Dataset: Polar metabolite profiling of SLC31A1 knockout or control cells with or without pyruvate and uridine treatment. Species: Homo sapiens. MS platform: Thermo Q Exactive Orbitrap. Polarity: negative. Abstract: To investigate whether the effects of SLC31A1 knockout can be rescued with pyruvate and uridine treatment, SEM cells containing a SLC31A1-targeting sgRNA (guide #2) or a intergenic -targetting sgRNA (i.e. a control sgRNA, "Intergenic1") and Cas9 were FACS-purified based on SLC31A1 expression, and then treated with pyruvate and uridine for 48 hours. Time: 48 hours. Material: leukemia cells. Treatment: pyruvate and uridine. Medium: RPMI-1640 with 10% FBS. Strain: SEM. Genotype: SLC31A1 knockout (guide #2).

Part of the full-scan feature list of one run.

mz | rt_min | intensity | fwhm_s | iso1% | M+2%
145.006 | 8.02 | 1.1e6 | 9 | - | -
149.045 | 8.02 | 6.4e5 | 10 | - | -
210.983 | 8.02 | 6.0e5 | 46 | - | -
183.007 | 8.02 | 4.3e5 | 21 | - | -
263.041 | 8.02 | 3.3e5 | 6 | - | -
72.993 | 8.02 | 3.0e5 | 21 | - | -
152.996 | 8.02 | 2.9e5 | 13 | - | -
315.057 | 8.02 | 2.0e5 | 7 | - | -
322.994 | 8.02 | 2.0e5 | 9 | - | -
469.084 | 8.02 | 1.7e5 | 4 | - | -
322.048 | 8.02 | 1.6e5 | 22 | - | -
242.177 | 8.02 | 1.3e5 | 4 | - | -
272.088 | 8.02 | 1.2e5 | 4 | - | -
384.050 | 8.04 | 1.6e5 | 10 | 16 | -
226.012 | 8.05 | 8.5e5 | 24 | 2 | -
214.996 | 8.05 | 7.5e5 | 10 | - | -
86.001 | 8.05 | 2.9e5 | 15 | - | -
248.973 | 8.05 | 2.9e5 | 13 | - | -
351.094 | 8.05 | 2.7e5 | 6 | 8 | -
403.556 | 8.05 | 2.7e5 | 10 | - | -
200.020 | 8.05 | 2.3e5 | 6 | - | -
339.058 | 8.05 | 2.0e5 | 3 | - | -
290.041 | 8.05 | 1.9e5 | 13 | - | -
417.066 | 8.05 | 1.5e5 | 4 | - | -
509.016 | 8.05 | 1.5e5 | 4 | - | -
315.034 | 8.05 | 1.5e5 | 4 | - | -
319.031 | 8.05 | 1.2e5 | 4 | - | -
405.029 | 8.05 | 1.2e5 | 7 | - | -
223.046 | 8.05 | 1.2e5 | 4 | - | -
339.047 | 8.05 | 1.1e5 | 4 | - | -
383.047 | 8.07 | 1.1e6 | 10 | - | -
336.058 | 8.07 | 7.9e5 | 13 | - | -
390.036 | 8.07 | 3.9e5 | 8 | - | -
124.988 | 8.07 | 3.3e5 | 7 | - | -
262.057 | 8.07 | 2.5e5 | 6 | - | -
311.053 | 8.07 | 2.4e5 | 9 | - | -
299.022 | 8.07 | 2.0e5 | 7 | - | -
351.057 | 8.07 | 1.6e5 | 4 | - | -
293.087 | 8.07 | 1.3e5 | 4 | - | -
230.986 | 8.07 | 1.2e5 | 4 | - | -
391.033 | 8.10 | 1.4e6 | 8 | 18 | 2
130.023 | 8.10 | 6.5e5 | 19 | - | -
285.025 | 8.10 | 3.0e5 | 15 | - | -
469.030 | 8.10 | 2.4e5 | 6 | - | -
244.023 | 8.10 | 2.1e5 | 4 | - | -
316.036 | 8.10 | 2.1e5 | 12 | - | -
250.029 | 8.10 | 2.1e5 | 4 | - | -
348.057 | 8.10 | 1.9e5 | 17 | - | -
295.012 | 8.10 | 1.7e5 | 4 | - | -
331.029 | 8.10 | 1.7e5 | 23 | - | -
441.034 | 8.10 | 1.5e5 | 4 | - | -
73.029 | 8.10 | 1.4e5 | 12 | - | -
275.013 | 8.10 | 1.4e5 | 4 | - | -
321.082 | 8.10 | 1.4e5 | 18 | - | -
497.025 | 8.10 | 1.3e5 | 4 | - | -
358.016 | 8.10 | 1.3e5 | 4 | - | -
357.031 | 8.10 | 1.2e5 | 4 | - | -
350.042 | 8.10 | 1.1e5 | 4 | - | -
362.041 | 8.12 | 9.8e5 | 6 | - | -
345.028 | 8.12 | 5.7e5 | 6 | 4 | -
379.033 | 8.12 | 1.8e5 | 9 | - | -
222.992 | 8.12 | 1.7e5 | 6 | - | -
317.033 | 8.12 | 7.4e5 | 18 | 16 | -
145.032 | 8.12 | 6.7e5 | 10 | - | -
288.041 | 8.12 | 5.8e5 | 9 | - | -
323.043 | 8.12 | 5.7e5 | 6 | - | -
140.983 | 8.12 | 5.6e5 | 13 | - | -
364.058 | 8.12 | 4.5e5 | 7 | - | -
395.064 | 8.12 | 4.3e5 | 4 | - | -
100.040 | 8.12 | 4.0e5 | 36 | - | -
319.048 | 8.12 | 3.8e5 | 9 | - | -
323.080 | 8.12 | 3.5e5 | 3 | 4 | 34
371.047 | 8.12 | 3.1e5 | 6 | - | -
133.014 | 8.12 | 3.1e5 | 39 | - | -
351.038 | 8.12 | 2.9e5 | 11 | - | -
334.058 | 8.12 | 2.7e5 | 16 | - | -
351.074 | 8.12 | 2.6e5 | 4 | - | -
403.061 | 8.12 | 2.4e5 | 4 | - | -
172.025 | 8.12 | 2.4e5 | 42 | - | -
158.993 | 8.12 | 2.4e5 | 10 | - | -
344.031 | 8.12 | 2.3e5 | 4 | - | -
379.069 | 8.12 | 2.3e5 | 6 | - | -
305.016 | 8.12 | 2.0e5 | 12 | - | -
375.999 | 8.12 | 2.0e5 | 7 | - | -
333.063 | 8.12 | 2.0e5 | 7 | - | -
366.074 | 8.12 | 1.5e5 | 4 | - | -
407.063 | 8.12 | 1.4e5 | 4 | - | -
333.028 | 8.12 | 1.2e5 | 4 | - | -
484.019 | 8.12 | 1.2e5 | 4 | - | -
326.073 | 8.12 | 1.2e5 | 7 | - | -
283.987 | 8.12 | 1.1e5 | 4 | - | -
382.063 | 8.12 | 1.1e5 | 4 | - | -
276.043 | 8.12 | 1.0e5 | 4 | - | -
160.025 | 8.15 | 1.1e6 | 16 | - | -
144.994 | 8.15 | 6.5e5 | 9 | - | -
235.046 | 8.15 | 5.3e5 | 43 | 18 | -
86.025 | 8.15 | 2.0e5 | 22 | - | -
228.000 | 8.15 | 1.5e5 | 6 | - | -
433.062 | 8.15 | 1.4e5 | 4 | - | -
379.979 | 8.15 | 1.3e5 | 4 | - | -
320.967 | 8.15 | 1.2e5 | 7 | - | -
382.965 | 8.15 | 1.1e5 | 4 | - | -
350.080 | 8.15 | 1.0e5 | 4 | - | -
241.036 | 8.15 | 1.0e5 | 4 | - | -
280.984 | 8.15 | 9.4e4 | 4 | - | -
291.008 | 8.15 | 9.2e4 | 4 | - | -
373.078 | 8.17 | 7.1e5 | 23 | 19 | -
358.040 | 8.17 | 1.6e5 | 15 | - | -
319.079 | 8.17 | 1.4e5 | 4 | - | -
245.078 | 8.17 | 1.4e5 | 7 | - | -
242.176 | 8.17 | 1.2e5 | 7 | - | -
578.950 | 8.17 | 1.1e5 | 4 | - | -
353.090 | 8.17 | 1.1e5 | 4 | - | -
506.981 | 8.17 | 9.9e4 | 16 | 27 | -
393.069 | 8.17 | 8.1e4 | 19 | - | -
428.096 | 8.17 | 8.1e4 | 4 | - | -
134.988 | 8.20 | 4.3e5 | 21 | - | -
253.057 | 8.20 | 2.9e5 | 14 | 4 | -
165.019 | 8.20 | 2.9e5 | 17 | - | -
135.056 | 8.20 | 1.5e5 | 7 | - | -
309.083 | 8.20 | 1.1e5 | 4 | - | -
281.471 | 8.20 | 1.0e5 | 10 | - | -
301.057 | 8.20 | 9.3e4 | 4 | - | -
454.056 | 8.20 | 9.2e4 | 4 | - | -
230.987 | 8.20 | 8.4e4 | 4 | - | -
350.055 | 8.20 | 8.1e4 | 4 | - | -
273.061 | 8.20 | 7.9e4 | 4 | - | -
431.077 | 8.20 | 7.4e4 | 6 | - | -
117.019 | 8.22 | 1.2e6 | 15 | - | -
305.052 | 8.22 | 9.1e5 | 15 | - | -
145.023 | 8.22 | 8.3e5 | 18 | - | -
135.026 | 8.22 | 7.9e5 | 12 | - | -
200.998 | 8.22 | 2.4e5 | 12 | - | -
141.980 | 8.22 | 2.3e5 | 17 | - | -
234.062 | 8.22 | 2.2e5 | 11 | - | -
319.068 | 8.22 | 2.0e5 | 10 | - | -
664.120 | 8.22 | 1.9e5 | 9 | - | -
114.056 | 8.22 | 1.6e5 | 14 | - | -
247.994 | 8.22 | 1.2e5 | 6 | - | -
325.042 | 8.22 | 1.1e5 | 8 | - | -
322.980 | 8.22 | 1.1e5 | 5 | - | -
330.062 | 8.22 | 8.9e4 | 9 | - | -
229.997 | 8.22 | 8.7e4 | 5 | - | -
106.023 | 8.22 | 8.6e4 | 6 | - | -
293.176 | 8.22 | 7.2e4 | 34 | - | -
563.950 | 8.24 | 1.5e5 | 21 | 31 | 18
320.063 | 8.25 | 2.9e5 | 21 | - | -
363.093 | 8.25 | 2.2e5 | 30 | - | -
179.020 | 8.25 | 2.2e5 | 18 | - | -
292.068 | 8.25 | 2.1e5 | 27 | - | -
292.087 | 8.25 | 1.4e5 | 5 | - | -
515.089 | 8.25 | 1.1e5 | 25 | - | -
277.038 | 8.25 | 1.1e5 | 5 | - | -
380.065 | 8.25 | 9.3e4 | 8 | - | -
201.041 | 8.27 | 6.1e5 | 18 | - | -
267.072 | 8.27 | 2.0e5 | 12 | - | -
120.999 | 8.27 | 1.6e5 | 17 | - | -
311.052 | 8.27 | 1.5e5 | 9 | - | -
467.084 | 8.27 | 1.2e5 | 18 | - | -
228.000 | 8.27 | 1.1e5 | 5 | - | -
236.998 | 8.27 | 8.6e4 | 6 | - | -
428.030 | 8.27 | 8.4e4 | 5 | - | -
303.050 | 8.27 | 7.9e4 | 5 | - | -
293.088 | 8.27 | 7.3e4 | 5 | - | -
562.956 | 8.27 | 7.3e4 | 15 | - | -
325.999 | 8.27 | 7.1e4 | 8 | - | -
112.988 | 8.30 | 4.9e5 | 30 | - | -
122.025 | 8.30 | 4.0e5 | 27 | - | -
353.054 | 8.30 | 3.2e5 | 41 | - | -
145.034 | 8.30 | 2.9e5 | 5 | - | -
144.997 | 8.30 | 2.7e5 | 8 | - | -
155.035 | 8.30 | 2.7e5 | 28 | - | -
264.073 | 8.30 | 2.3e5 | 18 | - | -
233.030 | 8.30 | 2.0e5 | 22 | - | -
114.020 | 8.30 | 2.0e5 | 30 | - | -
159.030 | 8.30 | 1.8e5 | 22 | - | -
313.022 | 8.30 | 1.6e5 | 20 | - | -
189.040 | 8.30 | 1.6e5 | 25 | - | -
367.089 | 8.30 | 1.4e5 | 12 | - | -
222.992 | 8.30 | 1.3e5 | 11 | - | -
305.033 | 8.30 | 1.2e5 | 5 | - | -
237.125 | 8.30 | 1.1e5 | 15 | - | -
361.041 | 8.30 | 1.0e5 | 11 | - | -
274.056 | 8.30 | 1.0e5 | 5 | - | -
375.076 | 8.30 | 9.7e4 | 11 | - | -
315.057 | 8.30 | 9.4e4 | 5 | - | -
409.043 | 8.30 | 7.2e4 | 5 | - | -
381.049 | 8.32 | 1.7e5 | 20 | - | -
148.033 | 8.32 | 1.6e5 | 19 | - | -
74.025 | 8.32 | 1.5e5 | 28 | - | -
349.059 | 8.32 | 1.1e5 | 8 | - | -
321.028 | 8.32 | 1.1e5 | 6 | - | -
280.029 | 8.32 | 9.5e4 | 11 | - | -
123.009 | 8.35 | 2.7e5 | 24 | - | -
72.993 | 8.35 | 2.1e5 | 15 | - | -
153.031 | 8.35 | 1.9e5 | 33 | - | -
108.004 | 8.35 | 1.9e5 | 30 | - | -
183.007 | 8.35 | 1.8e5 | 18 | - | -
593.101 | 8.35 | 1.7e5 | 12 | - | -
250.029 | 8.35 | 1.6e5 | 4 | - | -
239.004 | 8.35 | 1.3e5 | 5 | - | -
121.041 | 8.35 | 1.2e5 | 9 | - | -
273.061 | 8.35 | 1.0e5 | 6 | - | -
150.002 | 8.35 | 1.0e5 | 6 | - | -
123.056 | 8.35 | 9.7e4 | 12 | - | -
236.049 | 8.35 | 8.6e4 | 6 | - | -
237.092 | 8.35 | 7.9e4 | 5 | - | -
371.020 | 8.37 | 8.7e5 | 18 | 16 | -
125.024 | 8.37 | 4.5e5 | 34 | - | -
145.063 | 8.37 | 3.8e5 | 9 | - | -
201.052 | 8.37 | 3.1e5 | 12 | - | -
215.033 | 8.37 | 2.6e5 | 21 | - | -
166.015 | 8.37 | 2.0e5 | 24 | - | -
125.007 | 8.37 | 1.7e5 | 8 | - | -
291.053 | 8.37 | 1.4e5 | 9 | - | -
185.987 | 8.37 | 1.2e5 | 8 | - | -
350.976 | 8.37 | 1.0e5 | 24 | - | -
290.991 | 8.37 | 1.0e5 | 6 | - | -
276.072 | 8.37 | 1.0e5 | 22 | - | -
393.048 | 8.37 | 9.0e4 | 6 | - | -
277.038 | 8.37 | 7.7e4 | 6 | - | -
347.025 | 8.37 | 7.4e4 | 5 | - | -
215.056 | 8.40 | 2.2e5 | 9 | - | -
173.046 | 8.40 | 1.3e5 | 16 | - | -
292.087 | 8.40 | 1.0e5 | 6 | - | -
269.030 | 8.40 | 9.3e4 | 8 | - | -
246.062 | 8.40 | 8.4e4 | 5 | - | -
383.084 | 8.40 | 7.8e4 | 8 | - | -
411.097 | 8.42 | 1.2e5 | 23 | - | -
336.063 | 8.42 | 8.5e5 | 18 | - | -
237.062 | 8.42 | 7.6e5 | 28 | 15 | -
231.062 | 8.42 | 3.4e5 | 13 | - | -
287.041 | 8.42 | 2.4e5 | 16 | - | -
221.067 | 8.42 | 1.6e5 | 15 | - | -
143.035 | 8.42 | 1.5e5 | 21 | - | -
343.034 | 8.42 | 1.3e5 | 14 | - | -
368.090 | 8.42 | 1.1e5 | 10 | - | -
230.986 | 8.42 | 8.7e4 | 8 | - | -
380.065 | 8.42 | 7.4e4 | 4 | - | -
229.986 | 8.42 | 7.3e4 | 6 | - | -
233.067 | 8.44 | 2.0e5 | 12 | - | -
393.093 | 8.44 | 7.3e4 | 12 | 17 | -
71.014 | 8.45 | 1.4e6 | 4 | - | -
168.012 | 8.45 | 1.3e6 | 12 | - | -
165.033 | 8.45 | 9.9e5 | 6 | - | -
155.000 | 8.45 | 9.2e5 | 31 | - | -
255.992 | 8.45 | 2.6e5 | 13 | - | -
207.051 | 8.45 | 2.4e5 | 19 | - | -
135.056 | 8.45 | 2.2e5 | 19 | - | -
196.055 | 8.45 | 2.2e5 | 16 | - | -
212.002 | 8.45 | 2.1e5 | 30 | - | -
211.001 | 8.45 | 2.0e5 | 15 | - | -
145.051 | 8.45 | 1.4e5 | 6 | - | -
86.001 | 8.45 | 1.3e5 | 8 | - | -
402.014 | 8.45 | 1.3e5 | 13 | 13 | -
395.046 | 8.45 | 1.3e5 | 7 | - | -
129.056 | 8.45 | 1.3e5 | 16 | - | -
238.979 | 8.45 | 1.2e5 | 4 | - | -
146.024 | 8.45 | 1.1e5 | 13 | - | -
497.096 | 8.45 | 9.7e4 | 6 | - | -
371.064 | 8.45 | 7.2e4 | 4 | - | -
118.051 | 8.47 | 9.5e5 | 15 | - | -
291.072 | 8.47 | 7.1e5 | 25 | - | -
164.984 | 8.47 | 4.2e5 | 15 | - | -
165.030 | 8.47 | 3.9e5 | 7 | - | -
136.040 | 8.47 | 2.2e5 | 33 | - | -
122.991 | 8.47 | 2.0e5 | 33 | - | -
228.000 | 8.47 | 1.4e5 | 12 | - | -
303.466 | 8.47 | 1.3e5 | 6 | - | -
317.051 | 8.47 | 1.0e5 | 21 | - | -
451.091 | 8.47 | 7.9e4 | 16 | - | -
229.997 | 8.47 | 7.7e4 | 3 | - | -
381.981 | 8.50 | 3.3e5 | 15 | 29 | -
329.073 | 8.50 | 2.8e5 | 9 | - | -
127.999 | 8.50 | 2.3e5 | 36 | - | -
219.176 | 8.50 | 2.1e5 | 27 | - | -
157.123 | 8.50 | 2.1e5 | 34 | - | -
355.034 | 8.50 | 1.9e5 | 6 | - | -
307.031 | 8.50 | 1.7e5 | 3 | - | -
222.999 | 8.50 | 1.6e5 | 9 | - | -
307.067 | 8.50 | 1.2e5 | 6 | - | -
380.091 | 8.50 | 1.1e5 | 25 | - | -
487.095 | 8.50 | 8.2e4 | 10 | - | -
451.023 | 8.50 | 8.0e4 | 9 | - | -
369.046 | 8.50 | 7.1e4 | 4 | - | -
203.020 | 8.52 | 1.2e6 | 12 | 13 | -
145.009 | 8.52 | 9.5e5 | 9 | - | -
144.968 | 8.52 | 4.3e5 | 4 | - | -
369.085 | 8.52 | 4.0e5 | 13 | 18 | -
353.071 | 8.52 | 3.9e5 | 12 | - | -
123.061 | 8.52 | 2.7e5 | 13 | - | -
193.035 | 8.52 | 2.3e5 | 16 | - | -
408.060 | 8.52 | 2.0e5 | 21 | - | -
135.072 | 8.52 | 1.7e5 | 9 | - | -
179.020 | 8.52 | 1.6e5 | 10 | - | -
201.052 | 8.52 | 1.4e5 | 9 | - | -
345.067 | 8.52 | 1.2e5 | 9 | - | -
463.110 | 8.52 | 1.2e5 | 25 | 21 | -
382.067 | 8.52 | 1.0e5 | 7 | - | -
469.102 | 8.52 | 1.0e5 | 6 | - | -
519.101 | 8.52 | 8.8e4 | 10 | - | -
222.991 | 8.52 | 8.4e4 | 9 | - | -
241.036 | 8.52 | 8.1e4 | 12 | - | -
353.019 | 8.52 | 8.0e4 | 7 | - | -
267.061 | 8.52 | 8.0e4 | 12 | - | -
397.079 | 8.52 | 7.6e4 | 18 | - | -
467.085 | 8.52 | 7.4e4 | 4 | - | -
257.982 | 8.54 | 6.7e5 | 4 | 15 | 18
336.047 | 8.54 | 7.9e4 | 3 | - | -
357.068 | 8.55 | 5.5e5 | 12 | 15 | -
213.982 | 8.55 | 4.1e5 | 31 | - | -
333.046 | 8.55 | 3.3e5 | 17 | - | -
246.034 | 8.55 | 2.5e5 | 18 | 29 | -
193.008 | 8.55 | 2.3e5 | 31 | - | -
221.030 | 8.55 | 1.8e5 | 6 | - | -
118.030 | 8.55 | 1.7e5 | 12 | - | -
269.014 | 8.55 | 1.6e5 | 15 | - | -
93.035 | 8.55 | 1.5e5 | 27 | - | -
187.023 | 8.55 | 1.4e5 | 6 | - | -
170.009 | 8.55 | 1.4e5 | 9 | - | -
124.988 | 8.55 | 1.2e5 | 6 | - | -
289.056 | 8.55 | 9.1e4 | 15 | - | -
378.067 | 8.55 | 8.9e4 | 12 | - | -
523.098 | 8.55 | 8.5e4 | 7 | - | -
165.048 | 8.57 | 9.2e5 | 12 | - | -
163.074 | 8.57 | 7.6e5 | 15 | - | -
331.088 | 8.57 | 3.9e5 | 9 | - | -
419.064 | 8.57 | 2.8e5 | 12 | - | -
439.091 | 8.57 | 2.7e5 | 13 | 18 | -
95.980 | 8.57 | 2.5e5 | 10 | - | -
164.989 | 8.57 | 1.8e5 | 10 | - | -
309.082 | 8.57 | 1.2e5 | 7 | - | -
401.057 | 8.57 | 1.2e5 | 15 | - | -
115.040 | 8.57 | 1.1e5 | 7 | - | -
418.068 | 8.57 | 9.8e4 | 9 | - | -
389.053 | 8.57 | 9.5e4 | 7 | - | -
242.176 | 8.57 | 8.6e4 | 15 | - | -
513.089 | 8.57 | 7.5e4 | 15 | - | -
225.041 | 8.57 | 7.2e4 | 4 | - | -
154.062 | 8.60 | 7.6e5 | 15 | - | -
439.149 | 8.60 | 3.8e5 | 12 | 26 | 4
72.993 | 8.60 | 2.2e5 | 7 | - | -
221.030 | 8.60 | 1.7e5 | 7 | - | -
422.144 | 8.60 | 1.4e5 | 9 | - | -
379.051 | 8.60 | 1.2e5 | 15 | - | -
163.061 | 8.60 | 1.2e5 | 9 | - | -
343.043 | 8.62 | 4.8e5 | 18 | 16 | -
88.988 | 8.62 | 3.6e5 | 28 | - | -
144.968 | 8.62 | 3.4e5 | 9 | - | -
223.046 | 8.62 | 3.1e5 | 15 | - | -
460.078 | 8.62 | 1.9e5 | 13 | - | -
263.002 | 8.62 | 1.7e5 | 12 | - | -
193.024 | 8.62 | 1.7e5 | 19 | - | -
229.035 | 8.62 | 1.7e5 | 22 | - | -
143.108 | 8.62 | 1.4e5 | 16 | - | -
215.056 | 8.62 | 1.3e5 | 6 | - | -
462.078 | 8.62 | 1.3e5 | 13 | - | -
111.020 | 8.62 | 1.2e5 | 19 | - | -
188.020 | 8.62 | 1.2e5 | 7 | - | -
438.094 | 8.62 | 1.1e5 | 9 | - | -
402.117 | 8.62 | 9.6e4 | 9 | - | -
371.047 | 8.62 | 9.3e4 | 4 | - | -
397.100 | 8.62 | 9.1e4 | 6 | - | -
110.991 | 8.62 | 8.5e4 | 6 | - | -
379.070 | 8.62 | 8.1e4 | 7 | - | -
258.062 | 8.62 | 7.7e4 | 4 | - | -
448.123 | 8.62 | 7.5e4 | 6 | - | -
242.080 | 8.64 | 3.6e5 | 8 | - | -
664.120 | 8.64 | 3.4e5 | 12 | - | -
369.004 | 8.64 | 2.8e5 | 12 | - | -
366.057 | 8.64 | 2.0e5 | 16 | - | -
381.085 | 8.64 | 1.8e5 | 21 | - | -
119.035 | 8.65 | 1.3e6 | 15 | - | -
171.006 | 8.65 | 8.8e5 | 9 | - | -
364.057 | 8.65 | 4.7e5 | 17 | - | -
383.065 | 8.65 | 3.2e5 | 19 | - | -
256.096 | 8.65 | 3.0e5 | 7 | - | -
292.073 | 8.65 | 2.1e5 | 10 | - | -
197.022 | 8.65 | 2.1e5 | 7 | - | -
199.025 | 8.65 | 2.0e5 | 4 | - | -
145.063 | 8.65 | 1.9e5 | 4 | - | -
383.986 | 8.65 | 1.8e5 | 16 | - | -
200.998 | 8.65 | 1.6e5 | 16 | - | -
390.037 | 8.65 | 1.3e5 | 12 | - | -
294.070 | 8.65 | 1.1e5 | 6 | - | -
258.985 | 8.65 | 1.0e5 | 4 | - | -
277.145 | 8.65 | 9.9e4 | 9 | - | -
319.079 | 8.65 | 9.8e4 | 16 | - | -
301.057 | 8.65 | 8.0e4 | 7 | - | -
345.027 | 8.65 | 7.8e4 | 4 | - | -
361.041 | 8.65 | 7.6e4 | 3 | - | -
399.024 | 8.65 | 7.4e4 | 4 | - | -
407.063 | 8.67 | 1.1e5 | 10 | - | -
353.993 | 8.67 | 8.8e5 | 11 | - | -
461.075 | 8.67 | 5.9e5 | 17 | - | -
318.096 | 8.67 | 4.7e5 | 10 | 6 | -
373.078 | 8.67 | 3.7e5 | 18 | - | -
363.057 | 8.67 | 3.3e5 | 16 | - | -
351.093 | 8.67 | 2.8e5 | 16 | - | -
318.052 | 8.67 | 2.5e5 | 4 | - | -
